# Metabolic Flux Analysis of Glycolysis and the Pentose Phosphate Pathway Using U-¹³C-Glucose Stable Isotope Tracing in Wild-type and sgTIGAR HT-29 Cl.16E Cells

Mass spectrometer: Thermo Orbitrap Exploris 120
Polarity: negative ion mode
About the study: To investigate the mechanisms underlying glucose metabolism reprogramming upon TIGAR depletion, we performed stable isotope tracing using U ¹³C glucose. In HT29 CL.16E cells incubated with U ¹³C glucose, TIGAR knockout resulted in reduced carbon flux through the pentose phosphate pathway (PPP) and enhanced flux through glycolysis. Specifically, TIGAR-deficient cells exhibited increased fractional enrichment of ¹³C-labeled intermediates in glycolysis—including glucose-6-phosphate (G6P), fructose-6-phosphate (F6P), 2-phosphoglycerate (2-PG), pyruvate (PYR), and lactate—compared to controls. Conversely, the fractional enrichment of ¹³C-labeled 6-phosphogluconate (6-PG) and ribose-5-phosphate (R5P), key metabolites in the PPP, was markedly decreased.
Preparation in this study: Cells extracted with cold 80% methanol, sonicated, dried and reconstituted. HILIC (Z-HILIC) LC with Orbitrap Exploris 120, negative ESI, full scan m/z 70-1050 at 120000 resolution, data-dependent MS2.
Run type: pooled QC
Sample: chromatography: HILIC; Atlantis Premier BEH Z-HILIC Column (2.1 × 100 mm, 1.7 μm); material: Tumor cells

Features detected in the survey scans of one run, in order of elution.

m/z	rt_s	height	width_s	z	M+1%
421.066	334	1.9e5	1	-	-
822.052	334	1.9e5	2	-	-
258.038	335	1.4e6	2	1	7
171.006	335	1.3e6	2	1	3
343.091	335	7.6e5	1	-	-
347.040	335	3.9e5	2	-	-
243.028	335	2.2e5	1	-	-
111.009	335	1.3e6	2	1	11
270.932	335	9.7e5	1	-	-
229.012	335	1.1e6	2	1	8
953.578	335	9.7e5	2	2	61
494.047	335	9.5e5	2	1	24
78.959	335	8.7e5	3	-	-
89.024	335	6.2e5	4	-	-
328.937	335	6.2e5	2	-	-
636.043	335	4.3e5	2	2	55
211.001	335	4.2e5	2	-	-
323.029	335	3.0e5	2	-	-
658.024	335	2.9e5	2	-	-
711.064	335	2.7e5	3	-	-
961.565	335	2.6e5	2	2	81
201.026	335	1.9e6	21	1	8
684.051	335	1.3e6	2	1	32
134.895	335	1.0e6	5	-	-
628.558	335	9.7e5	2	1	10
644.030	335	9.6e5	2	1	23
111.020	335	9.5e5	2	-	-
942.586	335	8.9e5	2	2	66
563.069	335	8.8e5	2	1	15
151.520	335	6.4e5	2	-	-
647.035	335	4.8e5	1	1	26
617.059	335	4.5e5	2	-	-
632.069	335	3.9e5	1	-	-
650.539	335	3.7e5	2	2	106
726.034	335	3.6e5	3	1	32
168.981	335	3.6e5	2	-	-
666.011	335	3.0e5	3	-	-
950.573	335	2.6e5	2	-	-
688.064	335	2.4e5	2	-	-
688.997	335	2.3e5	1	-	-
983.547	335	2.1e5	2	-	-
972.556	335	2.0e5	2	2	68
607.172	335	2.0e5	2	-	-
96.970	336	1.4e6	2	-	-
203.087	336	1.2e6	2	-	-
639.047	336	1.1e6	2	2	47
558.065	336	6.0e5	2	1	24
201.071	336	5.7e5	2	1	20
663.048	336	5.1e5	1	1	19
360.971	336	4.9e5	10	-	-
282.038	336	4.1e5	4	-	-
180.900	336	4.0e5	1	-	-
964.569	336	3.6e5	2	2	91
179.892	336	2.9e5	1	-	-
85.004	336	2.7e5	31	-	-
688.034	336	2.6e5	2	-	-
880.057	336	2.2e5	2	-	-
710.061	336	1.1e6	3	-	-
196.895	336	8.6e5	2	-	-
168.991	336	4.8e5	1	-	-
158.939	336	4.0e5	3	-	-
691.040	336	3.8e5	2	2	49
120.032	336	3.2e5	8	-	-
269.916	336	2.6e5	2	-	-
713.034	336	2.6e5	3	1	35
975.560	336	2.3e5	2	-	-
798.054	336	2.0e5	2	-	-
732.041	336	1.3e6	3	1	20
399.974	336	5.6e5	1	-	-
748.015	336	4.6e5	3	-	-
114.056	336	3.8e5	8	-	-
87.009	336	3.1e5	2	-	-
160.025	336	2.8e5	2	-	-
173.009	336	2.8e5	2	-	-
112.040	336	2.6e5	3	-	-
178.884	336	2.2e5	2	-	-
231.062	336	8.3e5	1	1	8
88.040	336	7.7e5	4	-	-
814.045	336	4.5e5	3	-	-
217.047	336	4.2e5	2	-	-
101.024	336	4.1e5	2	-	-
820.036	336	3.3e5	2	1	35
145.014	336	2.3e5	2	-	-
116.929	337	1.1e6	4	-	-
942.108	337	2.0e5	1	-	-
146.966	337	8.8e5	1	-	-
143.991	337	2.3e5	2	-	-
964.090	337	2.0e5	2	-	-
272.883	337	3.0e5	2	-	-
300.049	337	1.7e6	3	1	8
138.980	337	3.7e5	1	-	-
521.014	337	3.3e5	4	-	-
653.040	338	3.2e5	3	-	-
468.999	338	2.1e5	2	-	-
391.022	338	1.5e6	2	1	7
614.101	338	5.3e5	2	1	21
483.042	338	5.0e5	1	-	-
147.030	338	4.9e5	2	-	-
168.043	338	3.0e5	1	-	-
156.030	338	2.0e5	1	-	-
839.076	338	1.9e5	2	2	78
985.111	338	8.9e5	2	1	33
89.024	338	7.9e5	4	-	-
693.042	338	6.7e5	2	1	19
314.042	338	6.2e5	2	-	-
963.129	338	5.3e5	2	1	33
439.011	338	4.6e5	3	1	12
210.008	338	4.5e5	1	-	-
410.975	338	3.6e5	1	-	-
1007.093	338	3.6e5	2	1	35
168.981	338	3.0e5	2	-	-
675.022	338	3.0e5	2	1	19
263.005	338	2.9e5	2	-	-
828.085	338	2.9e5	1	1	22
215.067	338	2.8e5	2	-	-
775.046	338	2.6e5	2	1	20
87.009	338	2.5e5	2	-	-
395.035	338	2.4e5	2	-	-
687.034	338	2.3e5	2	-	-
974.119	338	2.1e5	1	-	-
941.147	338	2.0e5	2	-	-
665.052	338	2.0e5	2	-	-
671.060	339	1.5e6	2	1	21
417.029	339	1.1e6	3	1	14
173.009	339	4.3e5	2	-	-
398.022	339	4.1e5	3	-	-
543.064	339	3.3e5	1	-	-
351.000	339	3.3e5	3	-	-
131.035	339	2.0e5	2	-	-
75.009	339	2.0e5	2	-	-
174.041	339	1.7e6	1	1	7
128.035	339	6.8e5	2	1	9
115.004	339	6.7e5	3	-	-
88.040	339	6.4e5	3	-	-
499.032	339	3.8e5	3	1	19
85.029	339	3.4e5	3	-	-
504.077	339	2.3e5	2	-	-
697.005	339	2.2e5	3	-	-
454.985	339	2.0e5	4	-	-
168.043	340	8.6e5	2	1	4
272.883	340	2.9e5	2	-	-
146.966	340	1.2e6	1	-	-
143.991	340	2.5e5	2	-	-
78.959	340	1.9e6	3	-	-
116.929	340	9.3e5	2	-	-
243.099	340	3.8e5	2	-	-
229.083	340	3.2e5	1	-	-
282.958	340	3.0e5	1	-	-
415.062	340	2.1e5	1	-	-
111.009	341	1.8e6	1	-	-
647.111	341	3.7e5	1	-	-
173.009	341	3.6e5	2	-	-
433.003	341	3.4e5	4	-	-
304.061	341	3.1e5	4	-	-
572.977	341	2.3e5	1	-	-
160.025	341	2.2e5	2	-	-
238.910	341	2.0e5	1	-	-
453.018	341	6.0e5	1	-	-
411.021	341	4.8e5	1	-	-
226.996	341	4.3e5	1	-	-
168.981	341	4.2e5	2	-	-
550.995	341	4.2e5	1	-	-
202.969	341	9.4e5	2	-	-
273.038	341	7.8e5	2	-	-
552.960	341	2.8e5	2	-	-
458.948	341	2.6e5	4	-	-
393.109	342	1.0e6	2	1	23
241.012	342	4.3e5	4	-	-
264.952	342	3.5e5	4	-	-
300.909	342	2.2e5	5	-	-
398.886	342	1.8e6	4	-	-
510.859	342	6.2e5	4	-	-
684.831	342	4.5e5	2	-	-
428.856	342	3.6e5	5	-	-
652.756	342	2.8e5	4	-	-
308.978	342	2.4e5	4	-	-
420.868	342	2.2e5	4	-	-
237.017	342	2.1e5	2	-	-
412.870	342	1.2e6	5	-	-
488.877	342	1.2e6	4	-	-
586.854	342	7.6e5	3	-	-
202.932	342	7.5e5	4	-	-
397.890	342	7.4e5	4	-	-
804.219	342	6.2e5	2	-	-
318.920	342	4.2e5	4	-	-
676.745	342	2.5e5	2	-	-
481.977	342	2.4e5	3	-	-
534.805	342	7.3e5	4	-	-
521.983	342	5.7e5	4	-	-
232.902	342	5.2e5	4	-	-
610.800	342	5.1e5	4	-	-
388.945	342	3.9e5	2	-	-
258.926	342	3.4e5	3	-	-
394.859	342	3.3e5	2	-	-
296.882	342	2.6e5	4	-	-
238.900	342	2.4e5	3	-	-
755.801	342	2.3e5	1	-	-
296.895	343	1.2e6	4	-	-
201.071	343	1.1e6	4	-	-
80.963	343	8.6e5	4	-	-
